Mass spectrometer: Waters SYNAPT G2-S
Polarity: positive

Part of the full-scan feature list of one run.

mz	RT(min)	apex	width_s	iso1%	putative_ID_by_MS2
191.055	0.93	1.6e3	41	-
663.450	1.21	1.4e6	14	44
721.502	1.21	1.1e6	14	46
680.476	1.21	2.0e5	14	45	C42H67NO4P+
327.077	1.21	1.8e5	14	-
701.405	1.21	1.7e5	14	-
607.388	1.21	1.0e5	14	41
685.431	1.21	6.7e4	14	-
725.462	1.21	3.8e4	14	-
459.302	1.21	3.2e4	17	-
251.046	1.21	3.2e4	17	-
703.409	1.21	2.9e4	14	-
439.201	1.21	2.3e4	17	-
430.241	1.27	4.5e5	17	-
502.371	1.27	2.2e4	21	-
216.123	1.27	2.1e4	12	-
503.328	1.27	2.0e4	21	-
165.048	1.27	1.5e4	12	-
441.320	1.27	1.3e4	21	-
473.262	1.35	1.2e5	14	33
317.214	1.35	5.3e4	14	-
611.352	1.35	4.8e4	26	32
699.404	1.35	4.5e4	17	-
679.436	1.35	4.2e4	17	-
723.460	1.35	3.8e4	14	-
665.419	1.35	3.4e4	22	-
635.410	1.35	3.4e4	17	-
546.397	1.35	3.2e4	26	-
767.487	1.35	2.9e4	22	-
119.086	1.35	2.9e4	14	-
570.454	1.35	2.8e4	14	-
263.128	1.35	2.6e4	14	-
591.383	1.35	2.5e4	22	-
577.369	1.35	2.2e4	21	-
811.514	1.35	2.1e4	17	-
295.100	1.35	1.9e4	17	-
533.343	1.35	1.5e4	17	-
547.357	1.35	1.4e4	26	-
468.386	1.35	1.2e4	12	-
502.277	1.35	1.1e4	14	-
767.530	1.35	1.1e4	30	-
489.314	1.35	1.0e4	21	-
605.388	1.35	9.5e3	30	-
133.065	1.35	6.3e3	12	-
516.293	1.35	4.2e3	26	-
133.076	1.50	4.3e5	12	-	C8H9N2+
769.540	1.50	7.2e4	21	-
360.361	1.50	4.3e4	16	26
725.515	1.50	3.6e4	16	-
790.469	1.50	2.5e4	26	-
768.457	1.50	2.0e4	12	-
550.625	1.50	1.1e4	21	-
407.164	1.56	7.1e3	21	-
699.401	1.62	4.1e4	16	-
445.286	1.62	3.3e4	21	-
258.278	1.62	2.2e4	21	-
446.291	1.62	1.8e4	12	-
796.519	1.62	1.6e4	21	-
539.241	1.62	1.6e4	12	-
495.216	1.62	1.5e4	12	-
583.267	1.62	1.4e4	12	26
562.340	1.62	1.3e4	12	-
627.293	1.62	1.1e4	17	-
606.365	1.62	1.1e4	12	-
451.190	1.62	1.1e4	12	-
650.392	1.62	8.4e3	17	-
782.471	1.70	1.9e4	17	-
803.396	1.70	1.8e4	14	-
759.370	1.70	1.4e4	14	-
826.493	1.70	1.4e4	14	-
694.418	1.70	1.2e4	14	-
715.345	1.70	1.0e4	14	-
671.318	1.70	7.4e3	17	37
534.344	1.70	3.1e3	14	-
230.247	1.76	1.4e5	17	-
652.406	1.76	4.8e4	22	-
761.386	1.76	3.9e4	12	38
696.432	1.76	3.8e4	12	36
740.458	1.76	3.3e4	12	-
784.483	1.76	2.7e4	12	-
849.438	1.76	2.5e4	12	-
828.509	1.76	2.1e4	25	-
392.746	1.76	5.4e3	12	-
362.220	1.76	4.1e3	12	-
340.206	1.76	3.6e3	12	-
212.237	1.76	3.6e3	29	-
381.198	1.76	3.5e3	12	-
370.734	1.76	3.2e3	12	-
767.479	1.76	1.8e3	24	-
409.181	1.85	7.6e4	17	17
453.207	1.85	7.2e4	17	19
365.155	1.85	7.0e4	17	14
497.232	1.85	6.9e4	17	21
585.284	1.85	6.3e4	26	25
321.129	1.85	5.5e4	21	13
673.335	1.85	5.4e4	17	-
520.329	1.85	4.1e4	17	-
327.200	1.85	2.5e4	26	19
371.226	1.85	2.3e4	22	18
349.181	1.85	1.7e4	13	-
388.252	1.85	1.7e4	13	19
283.174	1.85	1.7e4	21	-
542.261	1.85	1.5e4	17	-
393.207	1.85	1.4e4	13	-
133.086	1.85	1.1e4	21	-
437.233	1.85	1.1e4	13	17
481.258	1.85	1.0e4	13	-
525.284	1.85	9.0e3	13	-
177.112	1.85	7.5e3	17	-
569.311	1.85	6.6e3	13	-
344.226	1.85	5.5e3	17	-
439.193	1.85	3.9e3	17	-
416.255	1.85	3.0e3	17	-
195.122	1.85	2.0e3	41	-
478.306	1.85	1.8e3	38	-
277.104	1.91	3.3e4	17	-
305.156	1.91	2.6e4	17	17
261.130	1.91	2.2e4	17	16
217.104	1.91	1.7e4	21	11
239.148	1.91	6.9e3	26	-
233.078	1.91	6.5e3	24	-
513.226	1.91	1.5e3	53	-
335.167	1.91	1.1e3	29	-
139.914	1.99	1.5e3	62	-
457.269	1.99	1.4e3	29	-
309.216	1.99	1.4e3	50	-
322.211	1.99	1.2e3	33	-
134.118	2.05	2.1e3	173	-
357.211	2.05	1.1e3	25	-
556.438	2.11	1.3e3	67	-
351.141	2.19	1.1e3	33	-
829.512	2.25	2.3e3	37	-
447.237	2.25	1.4e3	29	-
752.227	2.25	1.3e3	116	-
543.800	2.25	1.1e3	33	-
849.439	2.33	5.9e3	54	-
689.193	2.33	1.4e3	127	-
363.139	2.39	2.3e3	41	-
425.176	2.39	1.9e3	36	-
324.200	2.39	1.2e3	50	-
492.297	2.39	1.1e3	41	-
796.730	2.39	1.1e3	222	-
259.114	2.47	2.0e3	16	-
275.088	2.47	1.8e3	16	-
599.380	2.47	1.8e3	29	-
293.098	2.47	1.7e3	12	-
280.175	2.47	1.7e3	37	-
381.150	2.47	1.6e3	34	-
209.165	2.47	1.1e3	29	-
319.114	2.53	1.2e4	29	14
240.231	2.53	2.6e3	61	-
263.148	2.53	1.7e3	29	-
303.141	2.53	1.6e3	29	-
298.185	2.53	1.3e3	17	-
175.096	2.53	1.3e3	46	-
337.124	2.59	2.1e3	29	-
318.130	2.59	1.7e3	33	-
713.419	2.59	1.2e3	37	-
183.194	2.67	1.5e3	112	-
804.244	2.67	1.2e3	42	-
416.035	2.73	1.3e3	156	-
457.269	2.73	1.2e3	181	-
335.124	2.73	1.1e3	92	-
149.074	2.81	1.9e3	20	-
192.138	2.81	1.1e3	173	-
195.185	2.87	1.2e3	70	-
209.201	2.95	1.3e3	115	-
400.231	3.01	2.5e3	32	43
266.998	3.01	1.1e3	213	-
503.104	3.21	1.1e3	148	-
837.230	3.29	2.0e3	119	-
357.066	3.29	1.4e3	90	-
210.185	3.29	1.1e3	107	-
614.175	3.29	1.1e3	99	-
282.049	3.35	1.1e3	57	-
369.381	3.43	1.2e3	210	-
302.195	3.55	3.2e3	20	19
803.232	3.55	2.4e3	49	54
728.223	3.55	1.1e3	198	-
356.069	3.63	1.9e3	296	-
335.124	3.69	1.2e3	74	-
237.197	3.83	1.3e3	37	-
782.144	3.91	1.8e3	181	-
348.324	3.91	1.6e3	188	-
351.098	3.97	1.7e3	185	-
240.268	4.03	2.5e3	266	-
371.063	4.03	1.5e3	218	-
346.309	4.03	1.4e3	275	-
707.125	4.11	2.3e3	188	43
486.500	4.11	2.2e3	304	-
837.231	4.17	1.8e3	131	-
331.207	4.17	1.7e3	205	-
124.087	4.17	1.4e3	324	-
219.186	4.17	1.2e3	263	-
781.144	4.31	2.8e3	259	-
515.534	4.39	1.6e3	177	-
710.201	4.39	1.5e3	169	-
139.915	4.39	1.4e3	189	-
413.263	4.39	1.2e3	247	-
176.875	4.45	2.8e3	226	-
375.346	4.45	1.3e3	45	-
267.966	4.51	1.9e3	52	-
269.965	4.51	1.7e3	57	-
459.473	4.59	1.2e3	270	-
306.305	4.59	1.1e3	262	-
285.333	4.59	1.1e3	287	-
170.136	4.59	1.1e3	205	-
663.448	4.65	3.0e3	140	-
241.179	4.65	1.3e3	143	-
237.195	4.73	1.3e3	143	-
209.164	4.73	1.1e3	45	-
347.181	4.79	1.2e3	120	-
227.182	4.79	1.1e3	184	-
209.153	4.93	3.2e3	233	-
375.212	4.93	1.3e3	251	-
725.224	4.99	3.2e3	69	-
226.179	5.07	5.3e3	241	-
707.126	5.26	1.7e3	70	-
354.283	5.26	1.3e3	251	35
752.232	5.26	1.3e3	192	-
195.157	5.26	1.2e3	37	-
100.112	5.82	1.3e3	73	-
182.190	5.88	2.1e4	86	17
114.893	5.88	1.4e3	241	-
511.210	6.08	1.4e3	17	-
578.334	6.16	1.6e3	29	-
752.224	6.16	1.3e3	17	31
361.364	6.22	2.1e3	138	-
750.557	6.22	1.9e3	25	45
622.359	6.22	1.3e3	29	-
467.185	6.22	1.2e3	37	-
555.235	6.22	1.1e3	25	-
763.212	6.30	2.1e3	37	-
423.160	6.30	1.8e3	25	-
385.204	6.30	1.5e3	24	-
490.283	6.30	1.3e3	29	-
534.310	6.30	1.2e3	29	-
139.123	6.30	1.2e3	77	-
689.194	6.30	1.1e3	42	-
118.123	6.36	2.8e3	24	-
335.109	6.36	1.8e3	20	-
379.134	6.36	1.6e3	20	-
341.180	6.36	1.4e3	17	-
214.252	6.36	1.3e3	62	-
319.134	6.36	1.3e3	33	-
222.169	6.36	1.1e3	45	-
446.260	6.36	1.1e3	24	-
178.143	6.42	1.9e3	81	-
120.982	6.50	2.5e3	57	-
752.230	6.50	1.5e3	37	-
181.033	6.55	2.8e3	66	-
179.035	6.63	4.6e3	151	-
275.107	6.63	1.7e3	37	-
291.082	6.63	1.3e3	29	-
122.981	6.69	1.2e3	64	-
129.102	6.89	1.4e3	54	-
705.132	6.89	1.1e3	64	-
228.102	6.89	1.1e3	37	-
415.034	6.97	2.3e3	74	-
457.268	6.97	1.6e3	32	-
206.117	6.97	1.4e3	81	-
173.079	6.97	1.2e3	32	-
144.102	6.97	1.2e3	20	-
118.086	7.03	1.8e4	37	6
162.112	7.03	6.9e3	25	-
224.127	7.03	3.0e3	45	-
231.083	7.03	2.3e3	20	-
125.071	7.03	1.5e3	45	-
127.073	7.03	1.5e3	32	-
322.210	7.03	1.4e3	136	-
104.071	7.03	1.3e3	32	-
750.519	7.03	1.1e3	24	-
169.133	7.11	8.3e3	324	-
326.227	7.11	2.8e3	41	25
252.170	7.11	2.8e3	32	-
170.129	7.11	2.4e3	45	-
309.216	7.11	2.3e3	106	-
341.016	7.11	2.3e3	41	-
258.168	7.11	2.2e3	20	-
351.098	7.11	2.0e3	41	-
780.145	7.11	2.0e3	36	-
282.050	7.11	1.4e3	37	-
261.131	7.11	1.2e3	54	-
134.118	7.17	5.1e3	78	-
429.237	7.17	2.5e3	44	33
236.148	7.17	1.8e3	34	-
422.110	7.17	1.4e3	20	-
166.107	7.17	1.3e3	44	-
241.118	7.17	1.2e3	49	-
174.133	7.17	1.2e3	29	-
204.113	7.17	1.1e3	32	-
225.144	7.25	2.1e4	37	25
836.230	7.25	6.5e3	32	40
121.040	7.25	4.0e3	20	-
173.129	7.25	2.1e3	37	-
187.144	7.25	2.0e3	25	-
150.112	7.25	1.9e3	49	-
340.195	7.25	1.8e3	32	-
356.069	7.25	1.8e3	41	-
296.169	7.25	1.8e3	45	-
295.186	7.25	1.6e3	29	-
331.207	7.25	1.4e3	29	-
429.085	7.25	1.4e3	49	-
357.066	7.25	1.4e3	49	-
195.111	7.25	1.3e3	32	-
327.190	7.25	1.2e3	25	-
413.264	7.25	1.2e3	45	-
145.098	7.25	1.2e3	25	-
294.205	7.25	1.2e3	78	-
339.210	7.25	1.1e3	32	-
298.201	7.25	1.1e3	29	-
139.050	7.31	9.2e3	12	-
111.092	7.31	2.5e3	49	-
663.448	7.31	2.3e3	66	-
122.081	7.31	2.1e3	32	-
323.195	7.31	1.9e3	74	-
297.216	7.31	1.8e3	34	-
592.244	7.31	1.6e3	32	32
554.289	7.31	1.4e3	77	47
576.270	7.31	1.4e3	37	-
190.144	7.31	1.3e3	24	-
102.092	7.31	1.1e3	41	-
176.128	7.37	1.8e3	20	-
266.195	7.37	1.3e3	24	-
751.226	7.45	2.3e3	62	-
799.242	7.51	1.4e4	37	72
195.036	7.51	1.3e4	25	8
179.035	7.51	1.0e4	37	-
120.982	7.51	4.5e3	42	-
116.968	7.51	4.2e3	25	-
222.169	7.51	2.4e3	28	-
726.223	7.51	2.2e3	12	-
269.965	7.59	1.9e3	37	-
477.296	7.59	1.3e3	353	40
178.143	7.65	3.5e3	37	-
721.501	7.73	3.1e3	53	66
209.914	7.93	1.2e3	45	-
160.901	7.98	2.9e3	119	-
142.035	8.06	1.3e3	45	-
134.118	8.12	8.2e3	37	9
124.025	8.12	8.2e3	53	-
164.128	8.12	1.9e3	29	-
125.026	8.12	1.7e3	45	-
140.002	8.20	4.8e3	52	-
256.963	8.20	1.8e3	33	-
101.009	8.20	1.4e3	33	-
240.986	8.20	1.3e3	29	-
158.997	8.20	1.2e3	37	-
340.195	8.26	1.9e3	87	-
126.022	8.26	1.6e3	45	-
157.975	8.26	1.3e3	61	-
139.050	8.32	3.7e3	41	-
176.875	8.32	3.5e3	135	-
121.040	8.32	2.5e3	49	-
190.144	8.32	1.2e3	70	-
225.144	8.40	1.2e4	116	27
296.169	8.40	2.8e3	212	-
295.185	8.40	1.8e3	154	-
351.096	8.40	1.5e3	49	-
192.123	8.46	2.9e3	133	-
125.112	8.46	1.5e3	61	-
157.170	8.54	1.8e3	20	-
122.081	8.54	1.5e3	95	-
268.264	8.54	1.5e3	46	-
271.201	8.54	1.3e3	73	-
214.135	8.54	1.3e3	46	-
479.209	8.54	1.3e3	46	-
429.237	8.60	2.0e3	120	25
194.102	8.60	1.8e3	49	-
356.067	8.60	1.6e3	58	-
285.144	8.60	1.1e3	29	-
832.234	8.68	2.7e4	262	-
457.226	8.68	2.1e3	53	34
148.097	8.68	1.7e3	54	-
495.181	8.68	1.5e3	49	-
371.226	8.68	1.2e3	444	-
252.122	8.68	1.2e3	70	-
834.233	8.74	1.7e4	274	57
354.201	8.74	1.8e3	37	-
405.163	8.74	1.3e3	50	-
214.138	8.74	1.1e3	54	-
339.227	8.74	1.1e3	34	-
164.092	8.80	2.8e3	42	-
252.195	8.80	1.3e3	92	-
440.201	8.80	1.3e3	116	-
206.117	8.80	1.3e3	66	-
399.247	8.80	1.2e3	87	-
146.093	8.80	1.2e3	137	-
457.268	8.80	1.1e3	34	-
173.129	8.88	2.8e3	116	-
667.324	8.88	1.6e3	82	-
196.060	8.88	1.5e3	34	-
104.071	8.88	1.4e3	145	-
127.073	8.88	1.4e3	269	-
653.314	8.88	1.1e3	84	-
707.319	8.88	1.1e3	25	-
833.235	8.94	2.0e4	286	-
762.213	8.94	4.9e3	299	-
224.128	8.94	2.8e3	116	-
837.230	8.94	2.0e3	137	50
